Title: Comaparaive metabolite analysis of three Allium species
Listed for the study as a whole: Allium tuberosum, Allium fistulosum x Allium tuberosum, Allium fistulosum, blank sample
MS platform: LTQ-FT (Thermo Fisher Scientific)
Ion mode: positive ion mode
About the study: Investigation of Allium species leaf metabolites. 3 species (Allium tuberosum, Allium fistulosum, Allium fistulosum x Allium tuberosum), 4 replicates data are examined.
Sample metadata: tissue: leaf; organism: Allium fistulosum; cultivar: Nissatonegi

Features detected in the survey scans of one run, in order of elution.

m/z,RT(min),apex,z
541.282,35.10,3.0e4,-
269.809,35.10,2.4e4,-
389.121,35.10,1.3e4,-
382.029,35.13,2.3e4,-
812.422,35.13,1.9e4,-
539.619,35.16,2.6e4,-
1350.470,35.16,1.3e4,-
397.045,35.19,3.7e4,-
821.421,35.19,1.7e4,-
609.070,35.22,3.1e4,-
1023.329,35.22,1.6e4,-
243.077,35.22,1.4e4,-
249.206,35.26,3.5e4,-
242.078,35.26,2.6e4,-
264.090,35.29,6.4e4,-
283.100,35.29,2.7e4,-
282.105,35.29,1.1e4,-
223.064,35.32,7.9e4,-
377.041,35.32,5.7e4,-
198.185,35.32,1.3e4,-
537.141,35.32,1.2e4,-
142.097,35.35,2.0e4,-
1101.663,35.35,1.9e4,-
818.413,35.35,1.8e4,-
463.137,35.35,1.5e4,-
558.586,35.38,5.9e4,-
215.849,35.38,2.4e4,-
359.750,35.38,2.3e4,-
243.071,35.41,6.0e4,-
480.157,35.41,3.3e4,-
535.052,35.41,2.6e4,-
609.310,35.41,1.8e4,-
378.028,35.41,1.7e4,-
559.254,35.41,1.7e4,-
1132.740,35.41,1.5e4,-
1103.703,35.45,2.5e4,-
382.029,35.45,1.7e4,-
242.074,35.48,5.5e4,-
810.380,35.48,3.8e4,-
242.077,35.48,2.1e4,-
